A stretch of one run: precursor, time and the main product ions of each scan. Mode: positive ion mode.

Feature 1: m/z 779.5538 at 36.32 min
475.2016 = 13, 541.5668 = 13, 545.6222 = 13, 621.6423 = 15, 638.9161 = 24, 647.8311 = 15, 651.3783 = 13, 655.8361 = 13, 661.7231 = 18, 663.7784 = 20, 664.7526 = 35, 685.8953 = 14, 691.9650 = 12, 703.7186 = 26, 705.8644 = 17, 719.2247 = 14, 719.8971 = 30, 720.9104 = 13, 721.7692 = 23, 747.6989 = 13, 761.6765 = 100, 762.7109 = 23

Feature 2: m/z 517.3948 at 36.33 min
363.4482 = 8, 430.6681 = 3, 431.5035 = 100, 432.2297 = 10, 444.5194 = 3, 461.5071 = 23, 499.5977 = 7

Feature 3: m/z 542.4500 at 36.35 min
387.4671 = 16, 388.4443 = 4, 413.4883 = 17, 430.5146 = 17, 431.5234 = 13, 441.5208 = 10, 457.8120 = 8, 468.7376 = 4, 471.5262 = 9, 484.4790 = 5, 485.4696 = 3, 487.5096 = 4, 497.6608 = 7, 499.5695 = 100, 500.6035 = 6, 512.6129 = 38, 524.6499 = 26, 525.5041 = 9, 526.5339 = 6, 527.6265 = 5, 528.6935 = 6

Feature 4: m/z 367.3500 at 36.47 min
123.1481 = 100, 128.9309 = 16, 135.0883 = 14, 153.1942 = 26, 255.2999 = 23, 310.7313 = 16

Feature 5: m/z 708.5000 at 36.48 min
184.0728 = 23, 185.0761 = 3, 439.2017 = 4, 495.2645 = 27, 551.3271 = 100, 607.3896 = 82, 663.4515 = 9

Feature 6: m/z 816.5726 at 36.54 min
184.0936 = 11, 283.3370 = 19, 344.4003 = 12, 556.7444 = 3, 630.7448 = 11, 631.7744 = 71, 657.8065 = 8, 675.8070 = 9, 685.7480 = 11, 702.7772 = 9, 703.7981 = 3, 704.8435 = 9, 757.1707 = 9, 758.0854 = 4, 764.7848 = 4, 780.8524 = 10, 781.8904 = 3, 782.8175 = 88, 783.5841 = 4, 798.7894 = 100, 799.9142 = 21, 808.2815 = 9

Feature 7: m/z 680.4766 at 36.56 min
548.6435 = 6, 556.6113 = 7, 568.6087 = 10, 581.6210 = 11, 605.7278 = 9, 606.7475 = 10, 617.7542 = 14, 619.6773 = 8, 620.7566 = 19, 621.7627 = 13, 622.7036 = 12, 623.8429 = 20, 624.5931 = 100, 627.6744 = 6, 635.6794 = 10, 636.7078 = 6, 645.0593 = 8, 645.7866 = 10, 648.6870 = 6, 662.1024 = 22, 662.7666 = 46, 663.7827 = 29

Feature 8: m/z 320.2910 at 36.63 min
95.1181 = 68, 119.0317 = 16, 127.0473 = 20, 138.8920 = 29, 162.1478 = 34, 165.1949 = 100, 209.2607 = 48, 250.2835 = 13, 260.2981 = 22, 262.2880 = 39, 277.2756 = 24, 303.2951 = 62, 304.8387 = 24

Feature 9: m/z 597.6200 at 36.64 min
201.0665 = 5, 231.1664 = 3, 251.1875 = 8, 300.3605 = 100, 301.3161 = 3, 341.2418 = 8, 383.4393 = 5, 475.4486 = 8, 485.4135 = 4, 487.4782 = 19, 489.4398 = 31, 505.4826 = 28, 539.6227 = 4, 541.4725 = 12, 578.9030 = 8, 579.5741 = 90, 580.6475 = 9

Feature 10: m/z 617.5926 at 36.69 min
199.2442 = 13, 393.6968 = 7, 478.6595 = 6, 505.4894 = 61, 506.1922 = 7, 529.6480 = 8, 532.1959 = 10, 540.7039 = 5, 543.6667 = 6, 545.6595 = 6, 557.6274 = 11, 559.0115 = 6, 559.6835 = 17, 561.5546 = 74, 562.3091 = 15, 571.7401 = 7, 572.5840 = 21, 573.6692 = 9, 581.7605 = 12, 599.7097 = 96, 600.5690 = 100, 609.1989 = 5

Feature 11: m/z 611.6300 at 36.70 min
149.0444 = 30, 167.0549 = 11, 221.0836 = 41, 222.0851 = 15, 225.0439 = 6, 239.0945 = 19, 240.0947 = 16, 281.0507 = 10, 282.0513 = 12, 285.0089 = 54, 286.0089 = 38, 299.0605 = 26, 300.0621 = 24, 344.9749 = 7, 345.9735 = 8, 355.0686 = 77, 356.0688 = 100, 400.9826 = 9, 401.9833 = 16, 416.0363 = 14, 418.9957 = 6, 419.9943 = 13

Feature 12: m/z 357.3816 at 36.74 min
149.1752 = 15, 163.1980 = 8, 185.2404 = 10, 191.9468 = 4, 208.2110 = 5, 232.0877 = 5, 245.3069 = 7, 256.0909 = 5, 269.2152 = 16, 270.2426 = 10, 283.3152 = 8, 313.1189 = 100, 315.3884 = 14, 328.8170 = 5, 334.0755 = 4

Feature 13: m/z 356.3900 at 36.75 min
124.1362 = 18, 168.1792 = 17, 183.1763 = 21, 188.2282 = 70, 213.1435 = 44, 227.2647 = 42, 229.2386 = 19, 245.2600 = 27, 267.1890 = 50, 268.1688 = 54, 269.1687 = 36, 288.1707 = 28, 301.3322 = 83, 305.3657 = 28, 311.3858 = 22, 312.3640 = 19, 314.2822 = 43, 315.2250 = 31, 320.3989 = 18, 321.3772 = 32, 322.3125 = 36, 324.7607 = 100

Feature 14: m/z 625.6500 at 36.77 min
339.4187 = 4, 341.4241 = 5, 355.4373 = 4, 369.3904 = 3, 493.6734 = 15, 507.6816 = 4, 537.4254 = 5, 541.7028 = 6, 551.6438 = 29, 552.6334 = 4, 565.7409 = 100, 566.7697 = 4, 567.8013 = 8, 568.6203 = 4, 569.5463 = 32, 579.7873 = 4, 589.6415 = 6, 590.6136 = 4, 593.7870 = 3, 596.4594 = 3, 607.6395 = 52, 608.6097 = 12

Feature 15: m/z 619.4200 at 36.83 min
447.4673 = 8, 487.5035 = 16, 503.6923 = 12, 506.6930 = 27, 507.6129 = 33, 519.9149 = 8, 531.7713 = 9, 545.6465 = 9, 559.4954 = 41, 560.6656 = 16, 561.5861 = 39, 563.5917 = 14, 573.7231 = 12, 574.5718 = 10, 575.6978 = 8, 587.6175 = 10, 600.8857 = 32, 601.6873 = 100, 602.6755 = 13

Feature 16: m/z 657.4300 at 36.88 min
355.4164 = 13, 387.2942 = 23, 537.8097 = 30, 544.7016 = 33, 545.6260 = 46, 555.5770 = 34, 559.7203 = 18, 572.5642 = 14, 583.6883 = 15, 585.6876 = 11, 595.7574 = 12, 597.5532 = 21, 598.7535 = 19, 599.6821 = 48, 600.7202 = 12, 601.6773 = 28, 612.8076 = 17, 621.6868 = 12, 625.7233 = 19, 638.8066 = 34, 639.7132 = 100, 640.6771 = 23

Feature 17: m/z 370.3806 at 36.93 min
95.0855 = 5, 97.1011 = 2, 109.1011 = 4, 116.9678 = 29, 118.9836 = 3, 159.0146 = 2, 192.8966 = 2, 195.0357 = 100, 268.9491 = 8, 310.9961 = 5, 311.3129 = 3, 329.0066 = 2, 341.3604 = 5, 353.3601 = 20

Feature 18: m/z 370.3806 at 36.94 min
111.1151 = 2, 129.1365 = 4, 147.1283 = 2, 195.1348 = 9, 241.2853 = 4, 259.2237 = 14, 269.2326 = 2, 295.2612 = 2, 311.2901 = 6, 325.3932 = 3, 329.2095 = 24, 343.4206 = 3, 355.1778 = 100, 355.7801 = 10, 356.6713 = 2

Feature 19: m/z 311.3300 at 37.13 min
109.1181 = 17, 181.1902 = 17, 185.0028 = 41, 211.2443 = 8, 227.2512 = 100, 233.8083 = 16, 255.0233 = 38, 273.0685 = 8, 283.3131 = 22, 291.9090 = 10, 306.9417 = 15

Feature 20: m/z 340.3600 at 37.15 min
95.1339 = 20, 99.1374 = 50, 164.2018 = 18, 181.2324 = 16, 256.2289 = 100, 287.2057 = 23, 305.3268 = 37, 313.7674 = 15, 324.2009 = 27, 325.2252 = 28

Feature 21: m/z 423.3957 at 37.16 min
98.0894 = 2, 99.1231 = 2, 108.1254 = 6, 123.0976 = 2, 140.1571 = 100, 367.4191 = 26, 406.4412 = 11

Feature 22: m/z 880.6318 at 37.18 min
227.2726 = 100, 283.3559 = 12, 862.8984 = 4, 863.9186 = 11

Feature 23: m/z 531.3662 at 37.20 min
109.1008 = 6, 123.1165 = 4, 137.1318 = 3, 151.1483 = 2, 345.1614 = 3, 401.2228 = 46, 419.1930 = 3, 457.2853 = 100, 475.2997 = 2, 513.3465 = 8

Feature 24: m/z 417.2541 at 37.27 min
132.1318 = 3, 179.2234 = 3, 203.2520 = 3, 207.1407 = 6, 217.2402 = 2, 221.2527 = 5, 229.2492 = 4, 235.2606 = 5, 249.2401 = 7, 259.2336 = 2, 263.2802 = 6, 273.1717 = 3, 277.2742 = 6, 291.3221 = 6, 305.2860 = 8, 319.3227 = 5, 333.4003 = 7, 347.4005 = 4, 361.3010 = 100, 361.9121 = 6, 371.4577 = 3, 381.4434 = 6

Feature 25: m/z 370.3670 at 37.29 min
97.1009 = 2, 100.0387 = 3, 102.0912 = 4, 118.0496 = 10, 195.0354 = 10, 243.1738 = 2, 244.1778 = 7, 282.3139 = 3, 296.3323 = 4, 298.3118 = 2, 310.3457 = 10, 314.3398 = 2, 322.3468 = 4, 325.3333 = 2, 326.3422 = 4, 328.3565 = 5, 340.3572 = 18, 352.3569 = 89, 370.3722 = 100

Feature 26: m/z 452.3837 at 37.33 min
123.1089 = 3, 140.1459 = 17, 151.0176 = 3, 153.2014 = 3, 168.1321 = 9, 169.1459 = 8, 170.0614 = 2, 186.1965 = 20, 317.3190 = 8, 378.4277 = 8, 389.4808 = 5, 394.4322 = 7, 396.3999 = 12, 406.4706 = 9, 422.6569 = 3, 424.6538 = 5, 434.5284 = 100, 435.4491 = 41

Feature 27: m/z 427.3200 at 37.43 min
129.0696 = 5, 155.1909 = 6, 183.2245 = 18, 201.2291 = 4, 217.2411 = 31, 231.1962 = 6, 259.3192 = 3, 269.3326 = 29, 287.3116 = 7, 315.3222 = 12, 327.3483 = 59, 329.3869 = 9, 357.4047 = 7, 368.6589 = 3, 370.6527 = 6, 371.4482 = 81, 380.8429 = 3, 392.6621 = 3, 397.3131 = 11, 399.4170 = 9, 409.5044 = 100, 410.4569 = 11

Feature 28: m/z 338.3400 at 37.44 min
81.0167 = 19, 123.1152 = 44, 151.0430 = 100, 152.0910 = 91, 207.1385 = 35, 213.2251 = 25, 236.2547 = 28, 306.2184 = 42, 315.9281 = 29, 322.2641 = 19

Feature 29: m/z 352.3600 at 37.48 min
114.1058 = 7, 123.1424 = 10, 128.1323 = 10, 153.1693 = 9, 156.1999 = 37, 170.1927 = 66, 198.2310 = 100, 213.1040 = 10, 221.2653 = 8, 227.1265 = 10, 236.2999 = 8, 239.2763 = 7, 249.1473 = 6, 281.8624 = 7, 335.3627 = 22

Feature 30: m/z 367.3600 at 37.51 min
95.0687 = 16, 97.0990 = 21, 111.1357 = 40, 123.0942 = 47, 125.1548 = 22, 137.1718 = 40, 139.1684 = 10, 149.1816 = 30, 153.1427 = 16, 177.1364 = 16, 207.2327 = 13, 226.2856 = 19, 233.2390 = 15, 240.2953 = 16, 283.3483 = 38, 307.3246 = 8, 309.3835 = 24, 321.6586 = 13, 331.4117 = 100, 350.2959 = 12

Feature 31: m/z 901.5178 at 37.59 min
509.6973 = 7, 575.6564 = 100, 601.5466 = 8, 640.9147 = 7, 641.7433 = 84, 716.2372 = 9, 716.9795 = 31, 781.8676 = 10, 787.4000 = 8, 788.8226 = 39, 789.9161 = 22, 814.8514 = 8, 816.6700 = 20, 841.6072 = 15, 842.8076 = 11, 843.7783 = 11, 861.1332 = 9, 867.8523 = 17, 882.9847 = 11, 883.8544 = 49, 884.9081 = 6, 885.9662 = 6

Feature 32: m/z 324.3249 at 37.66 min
156.1774 = 54, 198.1945 = 100, 212.1526 = 75, 212.8367 = 20, 239.1761 = 21, 243.1636 = 36, 249.2947 = 19, 267.7394 = 51, 276.3072 = 19, 280.2415 = 39, 307.3790 = 63

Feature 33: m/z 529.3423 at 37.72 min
417.3975 = 8, 455.4645 = 24, 473.4608 = 100, 474.2079 = 5, 510.7425 = 4, 511.5951 = 42, 512.5541 = 3

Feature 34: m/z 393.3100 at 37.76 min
215.2558 = 2, 225.2477 = 2, 253.2840 = 4, 281.2999 = 7, 337.3788 = 14, 365.4388 = 100, 376.3890 = 21

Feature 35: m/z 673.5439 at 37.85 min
364.4133 = 7, 476.5434 = 100, 477.3762 = 3, 495.4151 = 6, 501.5883 = 2, 502.5751 = 12, 518.6004 = 3, 557.6315 = 3, 560.6915 = 3, 561.5862 = 34, 599.7735 = 4, 613.7361 = 28, 614.7339 = 8, 615.7398 = 2, 617.4762 = 78, 618.0853 = 4, 654.7248 = 4, 655.7250 = 8

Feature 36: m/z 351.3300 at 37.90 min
81.1148 = 27, 83.1093 = 37, 109.1223 = 100, 112.1385 = 51, 123.1497 = 95, 137.1587 = 67, 147.1725 = 15, 151.1801 = 74, 155.1920 = 22, 163.1951 = 20, 169.2039 = 15, 181.2081 = 16, 211.2500 = 28, 239.1575 = 42

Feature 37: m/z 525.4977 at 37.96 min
255.1862 = 32, 325.2672 = 9, 385.3989 = 12, 403.4823 = 9, 435.6575 = 10, 462.6736 = 16, 464.7657 = 12, 465.6568 = 38, 467.5308 = 57, 468.3478 = 10, 469.4761 = 100, 470.3265 = 11, 478.7831 = 9, 479.7238 = 27, 481.4882 = 14, 483.5155 = 13, 489.7203 = 19, 495.7162 = 10, 506.9536 = 45, 508.5861 = 88, 509.3118 = 10, 510.6740 = 15

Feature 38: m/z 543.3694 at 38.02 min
244.0932 = 2, 337.3667 = 6, 410.7044 = 2, 412.4678 = 3, 426.6688 = 7, 466.7224 = 2, 468.8105 = 3, 469.5332 = 3, 475.4836 = 4, 483.3899 = 5, 484.5507 = 5, 486.5485 = 6, 487.4246 = 100, 488.0273 = 7, 496.4750 = 6, 497.4522 = 7, 498.5247 = 44, 507.6591 = 3, 511.7156 = 5, 524.6508 = 41, 525.5969 = 61, 526.5249 = 12

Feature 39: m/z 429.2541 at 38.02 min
98.9840 = 2, 149.0446 = 1, 215.1056 = 1, 300.3254 = 1, 317.1293 = 4, 341.0162 = 2, 354.3358 = 1, 355.3391 = 1, 359.0274 = 4, 373.1917 = 34, 393.3518 = 1, 411.3617 = 2, 429.2541 = 100

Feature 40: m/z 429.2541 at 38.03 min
303.3143 = 3, 317.2681 = 3, 319.0430 = 3, 341.1071 = 16, 373.2638 = 100, 374.1768 = 3, 382.4675 = 2, 393.4539 = 5, 411.4712 = 19

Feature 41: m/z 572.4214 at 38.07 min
403.3380 = 3, 440.8230 = 3, 459.3512 = 10, 460.4499 = 9, 485.4049 = 30, 487.4946 = 4, 497.4804 = 7, 498.4757 = 5, 509.4229 = 9, 511.9375 = 3, 513.6512 = 5, 514.5109 = 100, 515.4876 = 33, 516.4748 = 21, 526.8177 = 4, 527.7153 = 4, 536.5878 = 14, 537.5522 = 6, 553.7481 = 23, 554.6609 = 70, 555.6386 = 11, 563.4775 = 6

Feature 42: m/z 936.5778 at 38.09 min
580.9655 = 18, 608.7377 = 15, 610.4135 = 21, 671.3491 = 18, 798.4514 = 24, 816.9785 = 23, 819.4774 = 23, 820.8031 = 18, 823.9722 = 57, 824.9313 = 42, 832.0657 = 18, 835.8508 = 19, 849.7740 = 19, 851.7428 = 47, 875.9448 = 37, 876.8743 = 25, 893.0828 = 28, 896.5293 = 17, 898.7162 = 18, 917.9545 = 43, 918.9414 = 100, 919.8582 = 20

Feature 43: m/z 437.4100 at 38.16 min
121.1490 = 7, 123.1601 = 3, 138.1654 = 100, 153.1397 = 20, 377.4337 = 3, 380.4487 = 3, 381.4152 = 6, 391.4758 = 10, 392.3719 = 9, 395.3904 = 2, 405.4715 = 3, 418.5142 = 4, 419.5121 = 44

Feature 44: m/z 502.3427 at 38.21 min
149.1536 = 6, 180.2157 = 4, 187.2230 = 3, 192.1199 = 12, 265.3204 = 4, 359.3604 = 3, 362.3919 = 5, 385.4740 = 8, 418.4380 = 3, 429.4559 = 3, 444.6596 = 8, 445.4870 = 25, 446.4849 = 61, 455.6679 = 4, 456.5309 = 8, 457.5301 = 13, 467.5048 = 10, 471.5287 = 4, 472.5557 = 5, 474.6726 = 3, 485.5251 = 100, 494.2294 = 8

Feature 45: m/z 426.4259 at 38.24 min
109.1296 = 3, 111.1514 = 3, 127.1346 = 33, 144.1177 = 6, 151.1331 = 3, 155.2000 = 4, 165.2121 = 2, 183.1848 = 13, 258.3163 = 7, 365.7416 = 3, 367.4016 = 5, 369.4000 = 16, 370.4364 = 100, 371.3937 = 3, 382.6976 = 3, 390.4560 = 5, 407.3282 = 4, 410.4342 = 2

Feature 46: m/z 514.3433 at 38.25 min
402.4021 = 17, 458.4366 = 100, 459.1492 = 6, 496.5952 = 4, 497.5606 = 3

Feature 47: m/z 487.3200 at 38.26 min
109.1011 = 4, 120.9370 = 3, 123.1168 = 7, 135.0799 = 4, 140.1429 = 3, 140.1579 = 3, 149.0594 = 12, 171.0110 = 3, 201.2053 = 3, 254.2833 = 6, 283.3227 = 2, 370.3621 = 4, 374.1945 = 7, 402.2104 = 4, 426.4314 = 3, 429.2548 = 14, 430.1649 = 3, 430.2571 = 100, 431.2613 = 66, 468.3770 = 7, 468.4799 = 4, 469.4086 = 10

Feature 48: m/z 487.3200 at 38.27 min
429.4450 = 15, 430.4138 = 100, 431.3780 = 45, 432.1252 = 4, 469.5647 = 5

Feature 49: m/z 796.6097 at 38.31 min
227.2669 = 100, 227.9544 = 14, 271.3047 = 3, 359.3875 = 4, 737.7611 = 2, 762.8569 = 3, 778.8281 = 4, 779.8673 = 5

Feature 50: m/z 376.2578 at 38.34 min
109.1279 = 100, 125.1503 = 25, 137.1631 = 48, 180.1268 = 47, 205.9733 = 45, 264.3112 = 54, 291.8079 = 59, 318.3669 = 36, 330.6814 = 32, 334.2674 = 29, 340.6879 = 27, 348.3888 = 38, 349.2934 = 21, 359.4327 = 97

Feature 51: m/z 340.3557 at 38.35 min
74.1053 = 100, 164.9153 = 9, 222.9250 = 6, 227.9609 = 10, 285.2920 = 34, 304.3776 = 21, 325.3326 = 12

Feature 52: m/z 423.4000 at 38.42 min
109.1220 = 2, 137.1116 = 4, 363.4374 = 3, 367.4521 = 100

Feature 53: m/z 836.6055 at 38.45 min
227.2455 = 100, 227.8582 = 14, 651.8312 = 3, 706.7609 = 2, 734.6680 = 5, 749.7177 = 3, 759.6895 = 3, 777.8041 = 15, 818.7581 = 7, 819.8159 = 14

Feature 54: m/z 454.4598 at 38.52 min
169.2008 = 4, 249.2745 = 2, 370.4316 = 2, 398.4496 = 4, 435.8754 = 4, 437.5211 = 100, 438.2368 = 5

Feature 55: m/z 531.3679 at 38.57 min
259.2767 = 13, 277.2980 = 22, 283.1484 = 10, 365.3938 = 12, 409.6506 = 11, 429.5121 = 18, 443.5351 = 15, 455.5435 = 16, 461.5380 = 11, 473.5247 = 42, 474.6981 = 35, 475.5233 = 100, 484.8342 = 25, 485.4917 = 23, 486.5495 = 49, 487.7182 = 19, 489.7771 = 10, 496.5038 = 17, 499.6609 = 20, 503.7938 = 14, 512.6731 = 82, 514.6097 = 11

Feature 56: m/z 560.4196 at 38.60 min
441.4641 = 29, 442.4476 = 21, 459.5631 = 3, 472.7921 = 5, 473.4809 = 79, 474.4116 = 4, 475.6680 = 9, 485.5684 = 5, 497.5318 = 15, 498.5555 = 9, 500.6032 = 5, 501.6696 = 4, 502.7193 = 17, 503.5737 = 24, 504.5191 = 19, 505.4808 = 4, 514.6964 = 5, 515.5335 = 62, 516.6030 = 5, 541.6840 = 62, 542.6620 = 100, 543.7177 = 10

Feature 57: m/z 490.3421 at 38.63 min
123.1319 = 14, 205.2613 = 20, 222.2038 = 14, 314.9344 = 14, 340.3779 = 12, 357.7380 = 18, 377.3360 = 20, 394.1721 = 12, 406.4587 = 12, 413.6807 = 15, 429.3471 = 16, 431.6881 = 20, 433.5116 = 17, 434.4340 = 50, 443.7422 = 19, 445.7939 = 19, 448.0063 = 10, 454.7546 = 23, 460.6585 = 24, 462.6697 = 23, 473.5592 = 100, 481.1264 = 11

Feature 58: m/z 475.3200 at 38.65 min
109.1010 = 7, 150.0400 = 6, 207.1403 = 6, 293.8407 = 9, 361.1886 = 13, 362.1953 = 70, 363.1985 = 94, 402.7653 = 7, 407.8420 = 6, 413.1380 = 8, 418.2581 = 30, 419.2609 = 100, 425.1509 = 7, 457.2585 = 7

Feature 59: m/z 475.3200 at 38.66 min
361.4076 = 3, 362.3895 = 9, 363.4127 = 6, 417.4279 = 16, 418.4375 = 100, 419.4094 = 74, 420.0443 = 7

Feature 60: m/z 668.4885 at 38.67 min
195.1621 = 13, 196.2309 = 100, 196.8627 = 15, 650.8667 = 5

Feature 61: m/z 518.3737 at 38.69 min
361.1917 = 60, 417.2542 = 100, 473.3167 = 52

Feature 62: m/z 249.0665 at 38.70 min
93.9179 = 11, 95.0693 = 20, 111.1473 = 36, 119.1201 = 10, 123.0824 = 11, 135.0267 = 8, 151.1210 = 13, 152.0635 = 10, 164.1684 = 6, 173.1740 = 16, 177.2217 = 61, 181.1686 = 10, 189.2300 = 100, 191.1511 = 58, 198.2496 = 18, 213.2570 = 7, 214.0108 = 9, 217.2555 = 8

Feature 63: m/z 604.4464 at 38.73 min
132.1105 = 100, 380.4327 = 15, 449.6584 = 5, 460.7803 = 7, 473.4849 = 24, 474.4730 = 7, 487.7455 = 8, 517.5506 = 6, 519.5058 = 16, 541.7517 = 19, 542.7509 = 5, 544.4646 = 10, 545.7141 = 6, 546.8302 = 10, 548.0358 = 15, 548.6876 = 14, 559.7709 = 10, 560.7914 = 6, 569.5682 = 7, 585.7568 = 14, 586.7399 = 92, 587.6859 = 15

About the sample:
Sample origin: Homo sapiens
Mass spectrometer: LTQ Orbitrap Velos
Study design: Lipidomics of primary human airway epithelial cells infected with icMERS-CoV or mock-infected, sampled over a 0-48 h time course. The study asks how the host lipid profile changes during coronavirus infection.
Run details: material: primary human airway epithelial cells; treatment: mock infection; time: 0 h; method: lipidomics LC-MS/MS positive mode, HSS T3 column, LTQ Orbitrap Velos
Dataset: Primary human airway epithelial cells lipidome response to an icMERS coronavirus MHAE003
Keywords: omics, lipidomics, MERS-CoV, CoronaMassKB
